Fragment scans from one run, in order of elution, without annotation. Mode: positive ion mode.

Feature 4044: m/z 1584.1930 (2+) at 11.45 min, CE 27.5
{"mz": [502.334,506.365,603.538,625.519,626.522,749.513,750.518,786.603,798.606,808.583,809.582,810.588,1584.187,3161.235],
 "relInt": [24,20,33,98,45,67,38,79,49,100,69,18,23,17]}

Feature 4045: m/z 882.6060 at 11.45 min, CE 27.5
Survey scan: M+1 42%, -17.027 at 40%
{"mz": [67.889,91.948,91.954,245.939,288.016,599.359,638.909,641.538,864.803],
 "relInt": [17,51,100,19,17,18,20,19,22]}

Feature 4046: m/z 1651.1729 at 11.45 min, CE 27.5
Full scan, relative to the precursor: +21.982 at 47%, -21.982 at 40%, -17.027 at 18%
{"mz": [125.000,146.982,184.074,405.640,458.405,625.519,658.462,749.513,786.608,808.581,1024.190],
 "relInt": [2,5,100,2,3,7,2,5,3,5,3]}

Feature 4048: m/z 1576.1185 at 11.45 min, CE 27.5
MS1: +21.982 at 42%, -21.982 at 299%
{"mz": [125.000,146.982,184.074,185.077,186.079,198.090,603.541,625.518,749.514,788.614,808.587,1085.751],
 "relInt": [3,15,100,16,8,3,8,29,21,2,15,2]}

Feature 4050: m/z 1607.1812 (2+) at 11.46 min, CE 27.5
{"mz": [603.539,604.543,625.518,626.523,637.521,638.523,650.524,749.513,750.514,761.507,808.582,809.586,820.596,821.591],
 "relInt": [27,18,92,46,24,14,15,77,37,15,100,58,15,19]}

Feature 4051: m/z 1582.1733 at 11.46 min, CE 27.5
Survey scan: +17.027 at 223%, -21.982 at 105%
{"mz": [146.982,184.074,356.486,507.034,507.105,603.535,613.522,625.516,626.523,737.516,749.512,795.836,796.587,808.587],
 "relInt": [60,100,10,11,10,15,19,64,18,15,36,9,14,24]}

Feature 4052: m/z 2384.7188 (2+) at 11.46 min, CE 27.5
{"mz": [505.245,516.451,605.280,625.520,626.521,674.521,749.512,750.517,751.513,782.981,808.589,809.589,810.586,1388.594],
 "relInt": [8,9,8,71,28,10,69,28,11,9,100,44,15,9]}

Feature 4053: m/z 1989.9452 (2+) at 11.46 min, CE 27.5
{"mz": [465.241,603.540,604.538,625.518,626.523,627.534,749.513,750.514,751.516,808.586,808.738,809.589,810.596,1577.604],
 "relInt": [9,23,8,93,33,7,69,31,12,100,8,54,15,6]}

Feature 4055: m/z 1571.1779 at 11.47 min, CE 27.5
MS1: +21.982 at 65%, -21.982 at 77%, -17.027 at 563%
{"mz": [111.651,146.982,184.074,185.078,208.487,225.064,301.514,564.116,571.505,625.524,843.466],
 "relInt": [2,11,100,4,3,3,3,4,4,7,4]}

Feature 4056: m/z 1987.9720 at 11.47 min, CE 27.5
{"mz": [146.982,184.074,406.129,435.963,603.536,625.520,626.522,627.606,749.509,750.515,808.583,809.591,878.642,1642.837],
 "relInt": [45,24,8,7,21,100,31,8,61,13,50,25,8,8]}

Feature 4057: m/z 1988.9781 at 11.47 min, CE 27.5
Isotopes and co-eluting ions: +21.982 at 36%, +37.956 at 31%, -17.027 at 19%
{"mz": [146.982,184.074,198.090,603.538,604.543,625.519,626.520,627.528,749.513,750.518,808.587,809.595,810.598,1636.071],
 "relInt": [49,26,11,22,17,100,40,13,56,25,48,31,15,9]}

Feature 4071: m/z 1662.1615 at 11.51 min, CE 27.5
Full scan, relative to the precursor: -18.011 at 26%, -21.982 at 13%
{"mz": [146.982,184.074,198.089,215.181,297.251,454.397,603.541,625.517,626.529,749.513,808.583],
 "relInt": [42,9,5,5,6,7,24,100,10,62,77]}

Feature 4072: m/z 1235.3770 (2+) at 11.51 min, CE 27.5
{"mz": [198.090,211.150,254.822,256.991,372.197,563.339,603.538,625.519,626.525,749.512,750.515,808.586,809.587,932.381],
 "relInt": [5,4,4,4,4,4,25,95,27,67,20,100,24,5]}

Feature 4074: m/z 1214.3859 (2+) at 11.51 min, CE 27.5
{"mz": [603.539,625.516,626.528,627.531,649.525,651.532,749.514,750.520,773.508,775.529,808.586,809.589,832.599,834.610],
 "relInt": [23,100,29,15,23,39,72,21,16,16,83,35,13,18]}

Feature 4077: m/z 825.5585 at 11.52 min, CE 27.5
{"mz": [86.097,91.952,162.956,184.074,185.078],
 "relInt": [6,4,5,100,12]}

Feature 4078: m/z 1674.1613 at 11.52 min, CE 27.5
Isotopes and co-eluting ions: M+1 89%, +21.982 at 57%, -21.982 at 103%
{"mz": [146.982,161.655,184.074,243.760,311.119,603.537,625.518,626.523,749.512,750.517,776.536,808.587,809.589,1659.215],
 "relInt": [70,12,16,12,13,26,100,44,51,22,17,44,18,22]}

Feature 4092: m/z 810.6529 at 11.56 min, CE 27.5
{"mz": [86.097,146.982,184.074,627.526],
 "relInt": [6,7,100,4]}

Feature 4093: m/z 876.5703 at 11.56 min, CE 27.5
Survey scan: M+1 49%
{"mz": [81.070,86.097,91.949,95.086,146.982,184.074,465.239,603.537,625.519,749.513,808.585],
 "relInt": [3,37,2,3,100,3,5,27,87,40,22]}

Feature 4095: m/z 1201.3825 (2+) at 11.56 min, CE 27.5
{"mz": [198.089,465.238,603.537,604.536,625.518,626.521,651.534,749.512,750.512,800.616,808.585,809.589,810.589,1555.574],
 "relInt": [3,4,21,7,100,29,2,65,18,2,81,26,2,2]}

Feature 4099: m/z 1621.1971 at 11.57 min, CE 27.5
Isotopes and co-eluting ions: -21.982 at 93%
{"mz": [146.982,184.074,198.089,603.536,625.521,626.522,651.536,652.539,749.514,750.517,775.527,808.589,809.594,834.602],
 "relInt": [100,75,25,21,71,57,50,36,36,34,28,51,21,21]}

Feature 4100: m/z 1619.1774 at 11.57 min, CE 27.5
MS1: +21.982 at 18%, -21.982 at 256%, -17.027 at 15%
{"mz": [146.982,184.074,603.539,604.538,625.514,626.524,627.301,649.525,650.526,675.539,749.517,750.517,808.586,809.592],
 "relInt": [100,27,29,14,93,39,13,34,38,33,34,17,26,26]}

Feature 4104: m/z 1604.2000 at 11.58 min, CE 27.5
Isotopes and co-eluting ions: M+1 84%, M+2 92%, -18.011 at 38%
{"mz": [116.959,137.722,146.982,152.258,184.074,201.003,309.874,625.517,635.550,675.540,749.513,759.533,808.584,1573.878],
 "relInt": [11,12,84,11,100,13,17,89,25,23,42,59,45,29]}

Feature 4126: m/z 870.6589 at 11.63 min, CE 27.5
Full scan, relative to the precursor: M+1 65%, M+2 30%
{"mz": [86.097,91.949,146.982,184.074,224.271,687.534,818.212],
 "relInt": [5,3,3,100,2,6,3]}

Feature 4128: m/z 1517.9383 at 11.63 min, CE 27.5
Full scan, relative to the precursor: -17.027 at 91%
{"mz": [112.823,138.548,144.066,174.047,175.212,184.074,186.077,204.087,260.630,283.285,294.296,648.629,964.987,1014.008],
 "relInt": [6,5,7,5,5,100,12,31,5,5,5,8,6,5]}

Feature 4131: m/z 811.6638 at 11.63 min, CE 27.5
{"mz": [86.097,184.074,185.078],
 "relInt": [4,100,8]}

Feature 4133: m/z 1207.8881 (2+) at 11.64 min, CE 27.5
{"mz": [168.625,178.695,184.074,349.304,775.551,1402.980],
 "relInt": [51,52,74,85,93,100]}

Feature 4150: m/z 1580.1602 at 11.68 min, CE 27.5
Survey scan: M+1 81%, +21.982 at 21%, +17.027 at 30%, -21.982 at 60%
{"mz": [125.000,184.074,651.541,652.544,836.619],
 "relInt": [3,100,3,3,5]}

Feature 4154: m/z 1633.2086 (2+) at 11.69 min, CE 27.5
{"mz": [625.520,651.537,652.537,675.534,676.541,737.511,775.526,796.592,799.532,800.527,808.586,834.607,858.602,859.608],
 "relInt": [40,96,41,100,35,30,78,41,42,42,42,86,39,44]}

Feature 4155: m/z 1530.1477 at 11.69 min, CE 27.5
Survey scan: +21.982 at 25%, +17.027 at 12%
{"mz": [125.000,184.074,185.077,786.599],
 "relInt": [3,100,6,2]}

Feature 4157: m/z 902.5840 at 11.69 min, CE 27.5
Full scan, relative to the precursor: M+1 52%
{"mz": [64.903,86.097,91.952,132.845,146.982,250.730,491.253,629.551,651.535,775.526,834.596],
 "relInt": [4,32,23,4,84,5,6,27,100,35,26]}

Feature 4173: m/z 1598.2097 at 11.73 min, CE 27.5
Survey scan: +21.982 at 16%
{"mz": [125.000,184.074,786.605,812.622],
 "relInt": [3,100,3,2]}

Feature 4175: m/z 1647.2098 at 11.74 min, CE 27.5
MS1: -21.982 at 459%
{"mz": [146.982,184.074,198.089,491.255,629.553,630.554,651.535,652.538,675.539,775.527,776.532,834.601,835.605,836.619],
 "relInt": [54,79,11,4,20,14,100,61,6,48,28,39,26,4]}

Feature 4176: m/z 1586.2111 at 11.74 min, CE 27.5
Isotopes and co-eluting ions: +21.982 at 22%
{"mz": [125.000,184.074,185.077],
 "relInt": [3,100,6]}

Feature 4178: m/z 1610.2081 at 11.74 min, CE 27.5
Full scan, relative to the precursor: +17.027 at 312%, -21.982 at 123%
{"mz": [125.000,146.982,184.074,198.089,651.531,652.539,836.621],
 "relInt": [2,5,100,3,5,3,3]}

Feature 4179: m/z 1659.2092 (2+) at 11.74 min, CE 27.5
{"mz": [629.554,651.535,652.537,653.547,675.535,676.540,775.528,776.531,799.528,800.533,834.601,835.607,858.604,859.600],
 "relInt": [22,100,40,11,45,23,57,28,32,16,93,35,32,13]}

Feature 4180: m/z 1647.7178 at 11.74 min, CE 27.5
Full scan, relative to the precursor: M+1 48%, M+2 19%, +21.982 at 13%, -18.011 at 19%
{"mz": [125.000,146.982,184.074,198.090,629.552,630.554,651.534,652.538,653.539,775.526,776.530,834.602,835.606,836.613],
 "relInt": [3,19,100,4,7,4,31,23,3,13,10,9,9,4]}

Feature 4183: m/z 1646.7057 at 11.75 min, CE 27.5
{"mz": [146.982,184.074,198.089,491.256,629.553,630.553,651.534,652.539,675.535,676.535,775.527,776.531,834.600,835.603],
 "relInt": [41,14,6,4,21,3,100,10,3,2,42,4,34,4]}

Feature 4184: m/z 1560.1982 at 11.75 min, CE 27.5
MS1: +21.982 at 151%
{"mz": [178.175,182.431,184.074,185.077,200.871,206.608,248.409,506.851,506.923,629.229,892.076,1060.390,1060.608,1317.750],
 "relInt": [2,2,100,7,2,2,2,5,3,3,4,5,4,4]}

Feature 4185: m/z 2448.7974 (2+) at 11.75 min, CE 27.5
{"mz": [651.535,652.544,653.545,675.537,676.537,775.524,776.530,799.528,812.619,834.600,835.605,836.611,858.605,859.609],
 "relInt": [76,34,11,28,12,65,30,17,19,100,57,25,28,21]}

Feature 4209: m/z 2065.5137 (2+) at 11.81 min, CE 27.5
{"mz": [629.551,651.534,652.537,675.535,676.539,775.527,776.529,799.529,800.529,834.601,835.604,836.605,858.598,859.601],
 "relInt": [15,100,38,37,12,70,26,23,10,100,45,13,23,16]}

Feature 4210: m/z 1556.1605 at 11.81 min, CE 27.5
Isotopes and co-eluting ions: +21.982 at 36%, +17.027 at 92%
{"mz": [125.000,184.074,185.077,506.828,813.628],
 "relInt": [3,100,5,2,3]}

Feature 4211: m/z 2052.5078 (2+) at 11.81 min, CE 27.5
{"mz": [625.520,629.554,651.535,652.540,675.534,749.512,775.527,776.531,799.521,808.589,834.600,835.607,836.613,858.601],
 "relInt": [9,13,88,24,19,7,67,21,12,14,100,31,8,18]}

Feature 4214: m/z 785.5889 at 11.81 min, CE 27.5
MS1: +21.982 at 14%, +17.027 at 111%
{"mz": [86.097,91.948,91.955,184.074,185.078],
 "relInt": [4,4,4,100,10]}

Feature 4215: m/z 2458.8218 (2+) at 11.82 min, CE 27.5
{"mz": [629.557,651.535,652.540,675.536,775.529,776.529,799.532,808.577,834.602,835.604,858.602,859.601,1646.209,1647.204],
 "relInt": [11,73,23,16,62,19,7,9,100,33,10,8,7,6]}

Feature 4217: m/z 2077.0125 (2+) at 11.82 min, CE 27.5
{"mz": [629.557,651.537,652.538,653.556,675.536,676.539,775.526,776.531,799.526,800.532,834.602,835.606,858.607,859.607],
 "relInt": [16,81,24,8,53,22,79,21,37,14,100,41,55,15]}

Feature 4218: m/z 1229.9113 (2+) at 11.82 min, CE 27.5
{"mz": [184.074,218.336,325.900,351.892,479.881,651.534,652.538,712.613,775.528,776.528,812.617,834.600,1002.917,1694.246],
 "relInt": [100,5,6,5,7,55,25,8,24,10,9,26,8,9]}

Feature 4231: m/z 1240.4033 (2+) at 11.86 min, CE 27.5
{"mz": [198.090,491.257,625.523,629.553,630.561,651.534,652.537,675.533,676.540,775.526,775.663,776.530,834.601,835.605],
 "relInt": [2,4,3,18,5,100,26,3,3,61,3,14,57,20]}

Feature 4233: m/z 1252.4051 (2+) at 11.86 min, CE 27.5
{"mz": [629.553,651.534,652.538,653.551,675.534,676.539,775.528,776.536,799.527,800.527,834.601,835.604,858.602,859.603],
 "relInt": [21,100,53,15,68,44,54,29,33,20,56,38,26,16]}

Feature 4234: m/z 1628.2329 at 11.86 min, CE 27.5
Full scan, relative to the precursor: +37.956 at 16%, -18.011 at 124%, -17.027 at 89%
{"mz": [125.000,146.982,184.074,185.077,186.078,613.519,629.554,651.534,652.537,775.529,776.529,834.601,835.614,1532.485],
 "relInt": [4,17,100,17,10,3,3,23,9,10,4,10,4,3]}

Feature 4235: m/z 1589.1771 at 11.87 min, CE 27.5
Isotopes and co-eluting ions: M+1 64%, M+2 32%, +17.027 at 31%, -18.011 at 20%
{"mz": [125.000,184.074,185.078,186.078],
 "relInt": [4,100,7,2]}

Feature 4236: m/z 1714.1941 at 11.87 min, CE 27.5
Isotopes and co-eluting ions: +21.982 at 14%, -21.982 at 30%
{"mz": [146.982,198.090,349.313,351.755,501.130,629.556,651.534,652.538,675.528,775.529,797.489,834.598],
 "relInt": [37,7,6,6,8,24,100,14,10,59,8,67]}

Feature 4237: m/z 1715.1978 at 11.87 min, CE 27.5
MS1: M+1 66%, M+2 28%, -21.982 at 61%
{"mz": [127.099,146.982,195.840,210.119,216.538,358.132,629.551,630.551,651.535,652.540,775.530,776.533,834.603,835.609],
 "relInt": [3,46,4,4,4,5,14,10,100,52,41,20,50,32]}

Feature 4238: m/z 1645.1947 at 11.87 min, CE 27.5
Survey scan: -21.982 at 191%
{"mz": [146.982,184.074,625.523,629.552,649.532,651.534,652.545,675.534,676.541,775.534,800.533,808.586,834.600,859.603],
 "relInt": [92,22,34,23,17,100,17,56,42,54,18,26,51,16]}

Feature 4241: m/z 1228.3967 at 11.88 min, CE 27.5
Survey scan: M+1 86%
{"mz": [86.097,91.949,91.955,146.982,625.517,626.521,629.552,651.534,652.542,749.510,775.518,776.525,834.596,835.597],
 "relInt": [44,26,10,100,22,14,11,64,32,13,19,20,12,12]}

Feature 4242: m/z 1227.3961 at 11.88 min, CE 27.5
{"mz": [86.097,91.948,91.954,146.982,184.073,625.519,629.549,651.534,652.531,749.501,775.520,808.575,834.595,906.921],
 "relInt": [42,28,37,90,9,41,20,100,9,16,25,15,14,9]}

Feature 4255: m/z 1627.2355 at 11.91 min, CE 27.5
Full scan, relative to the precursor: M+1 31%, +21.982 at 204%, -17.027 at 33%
{"mz": [125.000,146.982,184.074,185.078,186.078,198.090,651.538,813.621],
 "relInt": [3,3,100,13,4,2,4,2]}

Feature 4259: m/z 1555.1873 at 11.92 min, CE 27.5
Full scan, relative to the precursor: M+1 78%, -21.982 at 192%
{"mz": [146.982,184.074,242.871,374.257,438.025,450.311,651.538,652.544,683.506,684.505,775.531,944.394,1392.569,1450.634],
 "relInt": [75,30,21,23,23,23,100,40,75,63,58,29,31,32]}

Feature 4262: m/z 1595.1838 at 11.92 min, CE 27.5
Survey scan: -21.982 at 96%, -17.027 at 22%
{"mz": [117.292,136.453,146.982,175.385,184.074,193.745,198.089,241.864,599.505,651.538,652.548,834.608,1535.463],
 "relInt": [9,9,89,13,100,12,15,13,21,47,30,44,23]}

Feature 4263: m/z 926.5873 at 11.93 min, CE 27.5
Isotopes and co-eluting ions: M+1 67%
{"mz": [86.097,91.949,91.956,146.982,248.278,249.755,302.855,426.827,653.552,675.536,686.703,716.116,799.525,858.590],
 "relInt": [24,35,12,35,5,5,5,6,19,100,6,6,35,15]}

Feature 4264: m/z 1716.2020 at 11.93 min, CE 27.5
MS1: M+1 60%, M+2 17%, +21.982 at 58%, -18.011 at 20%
{"mz": [146.983,524.555,629.555,630.559,651.535,652.537,653.538,775.525,776.533,777.539,834.599,835.609,1320.428,1703.821],
 "relInt": [61,13,17,18,100,71,21,51,44,17,54,37,13,14]}

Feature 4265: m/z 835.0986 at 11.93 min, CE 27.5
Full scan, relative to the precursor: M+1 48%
{"mz": [71.086,81.070,86.097,91.953,93.070,95.086,146.982,184.074,341.307,491.257,629.551,651.535,652.540,775.530],
 "relInt": [2,4,37,5,2,3,100,8,3,3,15,60,5,12]}

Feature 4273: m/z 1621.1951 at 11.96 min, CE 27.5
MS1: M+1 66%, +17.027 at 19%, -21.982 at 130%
{"mz": [146.982,184.074,603.539,625.515,626.517,629.552,651.534,652.536,749.514,775.529,776.532,808.591,834.603,835.602],
 "relInt": [85,27,16,63,34,15,100,50,25,34,23,26,35,27]}

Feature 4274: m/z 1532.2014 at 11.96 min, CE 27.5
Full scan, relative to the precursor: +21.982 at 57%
{"mz": [125.000,146.982,184.074,185.078],
 "relInt": [2,3,100,5]}

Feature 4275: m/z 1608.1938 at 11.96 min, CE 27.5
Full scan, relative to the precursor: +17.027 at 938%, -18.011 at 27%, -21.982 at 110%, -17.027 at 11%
{"mz": [146.982,184.074,198.089,559.464,613.521,625.521,651.534,652.540,737.514,775.534,785.152,796.587,834.605,1004.941],
 "relInt": [72,94,11,11,48,12,100,15,25,35,14,35,39,13]}

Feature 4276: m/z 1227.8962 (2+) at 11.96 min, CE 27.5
{"mz": [603.537,625.516,626.526,629.553,651.535,652.542,749.508,750.515,775.527,776.533,808.582,809.586,834.601,835.603],
 "relInt": [9,49,9,17,100,35,27,9,59,15,31,12,61,19]}

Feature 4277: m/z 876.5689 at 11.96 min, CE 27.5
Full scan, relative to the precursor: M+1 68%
{"mz": [86.097,91.948,91.955,146.982,184.074,185.939,218.748,517.026,603.535,625.518,667.879,749.514,808.593,836.538],
 "relInt": [37,12,8,97,19,6,6,7,24,100,6,44,32,8]}

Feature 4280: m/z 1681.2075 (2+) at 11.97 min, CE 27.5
{"mz": [307.429,329.212,361.272,613.415,629.549,651.532,651.625,652.542,767.667,775.524,776.531,834.603,835.603,1533.578],
 "relInt": [8,8,9,9,14,80,11,29,11,55,43,100,32,11]}

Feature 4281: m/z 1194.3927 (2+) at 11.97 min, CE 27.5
{"mz": [609.056,651.534,652.538,683.503,709.516,742.579,753.309,768.586,775.529,776.530,834.598,835.606,1129.048,1379.219],
 "relInt": [15,100,28,44,45,25,17,24,40,21,72,36,16,17]}

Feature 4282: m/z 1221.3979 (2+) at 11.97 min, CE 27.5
{"mz": [202.444,293.161,343.689,367.977,541.987,613.521,651.532,775.525,834.602,984.006,1617.711,1700.818,1994.989,2226.413],
 "relInt": [15,15,18,16,17,32,100,34,64,20,22,25,26,25]}

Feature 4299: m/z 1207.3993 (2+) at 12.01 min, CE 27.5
{"mz": [563.542,585.527,608.345,629.556,651.534,652.539,709.517,710.525,768.593,775.532,776.527,834.602,835.607,1490.740],
 "relInt": [14,7,8,13,100,23,47,11,35,44,16,60,17,7]}

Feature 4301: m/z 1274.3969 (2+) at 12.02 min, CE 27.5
{"mz": [407.799,484.756,554.728,629.551,651.534,652.540,653.540,775.528,776.541,834.598,835.612,880.341,1972.607,2150.432],
 "relInt": [9,9,10,12,100,17,11,67,14,80,12,12,12,14]}

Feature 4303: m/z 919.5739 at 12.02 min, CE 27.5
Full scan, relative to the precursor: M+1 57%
{"mz": [86.097,91.948,91.955,146.982,148.875,489.759,489.823,629.557,651.535,680.836,688.011,775.529,834.599,897.902],
 "relInt": [31,60,42,88,11,15,14,17,100,15,13,55,31,13]}

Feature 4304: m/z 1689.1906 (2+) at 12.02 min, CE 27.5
{"mz": [324.742,465.412,625.519,626.526,651.537,652.540,749.519,775.525,776.536,808.585,809.595,834.604,835.598,1033.739],
 "relInt": [17,18,44,22,79,46,31,57,23,53,22,100,37,20]}

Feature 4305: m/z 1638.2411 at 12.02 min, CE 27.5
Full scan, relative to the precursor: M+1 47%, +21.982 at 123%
{"mz": [146.982,184.074,185.078,241.357,312.149,348.996,384.449,486.107,610.737,651.539,710.781,724.788,834.612,1075.238],
 "relInt": [7,100,10,4,4,5,6,6,5,10,6,6,8,7]}

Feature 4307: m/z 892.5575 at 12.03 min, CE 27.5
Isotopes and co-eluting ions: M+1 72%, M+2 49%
{"mz": [63.036,86.097,91.949,146.982,477.444,629.547,649.835,651.536,664.304,688.184,775.523,834.604],
 "relInt": [8,33,32,66,11,17,12,100,11,11,38,23]}

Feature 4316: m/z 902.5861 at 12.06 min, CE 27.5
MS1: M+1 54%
{"mz": [86.097,91.953,146.982,341.308,491.256,629.553,651.534,775.527,834.602],
 "relInt": [32,3,72,5,5,16,100,34,25]}

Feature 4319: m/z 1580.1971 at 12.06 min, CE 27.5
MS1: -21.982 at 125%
{"mz": [146.982,184.074,198.090,491.262,563.546,585.525,629.553,651.534,664.552,709.516,768.592,775.532,834.599,1502.591],
 "relInt": [43,20,10,11,23,13,14,100,11,71,26,39,42,10]}

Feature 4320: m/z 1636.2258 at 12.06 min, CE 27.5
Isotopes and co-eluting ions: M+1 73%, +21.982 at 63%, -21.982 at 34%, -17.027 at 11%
{"mz": [125.000,146.982,184.074,188.081,200.970,215.202,228.828,514.186,639.541,640.534,651.537,652.540,775.533,834.599],
 "relInt": [3,15,100,3,3,3,3,4,5,5,14,12,8,6]}

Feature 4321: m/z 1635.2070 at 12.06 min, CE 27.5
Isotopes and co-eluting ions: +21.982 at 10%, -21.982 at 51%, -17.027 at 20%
{"mz": [146.982,184.074,273.946,374.062,380.831,456.335,626.526,640.541,651.534,652.543,763.528,775.531,776.536,834.603],
 "relInt": [100,63,17,18,18,16,25,31,98,51,38,50,25,55]}

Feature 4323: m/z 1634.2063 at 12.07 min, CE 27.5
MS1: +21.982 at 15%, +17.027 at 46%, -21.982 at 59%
{"mz": [146.982,184.074,198.090,463.204,639.538,651.537,652.544,748.397,775.531,777.217,822.595,834.604,835.609,1542.036],
 "relInt": [52,25,15,12,25,100,18,12,31,15,14,39,20,13]}

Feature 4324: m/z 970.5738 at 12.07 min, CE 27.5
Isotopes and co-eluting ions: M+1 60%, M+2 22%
{"mz": [85.881,86.097,87.915,91.951,146.982,150.069,309.275,584.494,629.551,651.535,775.533,824.272,834.598,916.930],
 "relInt": [5,22,5,23,71,5,6,6,15,100,26,9,33,6]}

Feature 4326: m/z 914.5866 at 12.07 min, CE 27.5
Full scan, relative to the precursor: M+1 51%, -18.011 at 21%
{"mz": [86.097,91.953,101.972,146.982,184.074,309.284,397.392,521.355,663.536,787.524,846.597],
 "relInt": [29,70,7,49,22,9,9,9,100,29,26]}

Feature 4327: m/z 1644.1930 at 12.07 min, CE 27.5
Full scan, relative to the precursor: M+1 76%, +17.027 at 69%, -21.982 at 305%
{"mz": [125.822,146.982,217.201,218.323,220.497,322.072,343.315,361.338,610.733,625.522,651.534,675.531,813.941,834.617],
 "relInt": [35,100,35,32,38,38,41,47,57,55,95,60,49,63]}

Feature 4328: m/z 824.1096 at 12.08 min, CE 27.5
{"mz": [86.097,146.982,184.074],
 "relInt": [4,2,100]}

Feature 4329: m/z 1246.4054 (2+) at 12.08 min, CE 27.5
{"mz": [194.771,205.491,321.218,523.024,532.725,651.536,663.536,775.532,787.544,834.606,881.111,1225.139,1661.228,2379.675],
 "relInt": [23,20,25,26,33,100,39,60,42,66,32,35,36,48]}

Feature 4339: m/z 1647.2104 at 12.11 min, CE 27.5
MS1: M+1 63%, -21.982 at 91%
{"mz": [146.982,184.074,198.090,341.307,629.552,630.559,651.535,652.538,653.538,772.630,775.525,776.534,834.600,835.607],
 "relInt": [49,6,7,5,12,8,100,69,7,5,45,27,35,28]}

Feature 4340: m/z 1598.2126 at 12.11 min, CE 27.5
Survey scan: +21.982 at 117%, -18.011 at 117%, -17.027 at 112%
{"mz": [125.000,146.982,162.593,184.074,185.077,215.532,257.349,270.163,286.261,651.534,755.324,1100.295],
 "relInt": [3,2,2,100,3,3,2,3,2,6,3,3]}

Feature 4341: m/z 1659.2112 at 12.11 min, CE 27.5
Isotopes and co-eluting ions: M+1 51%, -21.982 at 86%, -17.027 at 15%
{"mz": [121.067,146.982,184.073,198.090,249.973,311.063,481.539,520.379,651.537,652.540,663.536,664.537,709.518,834.593],
 "relInt": [12,64,17,20,15,17,20,20,100,45,59,40,29,25]}

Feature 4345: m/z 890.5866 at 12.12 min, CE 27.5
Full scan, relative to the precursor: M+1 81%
{"mz": [77.996,86.097,89.875,91.952,146.982,269.184,569.837,617.550,639.533,763.520,822.592],
 "relInt": [13,57,12,56,100,15,18,33,81,38,37]}

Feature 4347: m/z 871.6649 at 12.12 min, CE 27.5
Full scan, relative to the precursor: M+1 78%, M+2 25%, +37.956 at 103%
{"mz": [84.114,91.950,145.829,184.074,231.772,234.055,602.855,775.195],
 "relInt": [17,68,17,100,20,17,19,20]}

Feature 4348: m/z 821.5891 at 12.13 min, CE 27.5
{"mz": [86.097,91.949,146.983,148.174,184.074,185.078,194.212,243.244,526.134,623.434],
 "relInt": [5,14,4,3,100,11,3,3,3,3]}

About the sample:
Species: Mus musculus
Mass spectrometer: Thermo Q Exactive Orbitrap
Medium: linoleic acid-enriched diet
Treatment: vehicle
Material: blood plasma
Sample: diet: LA
Data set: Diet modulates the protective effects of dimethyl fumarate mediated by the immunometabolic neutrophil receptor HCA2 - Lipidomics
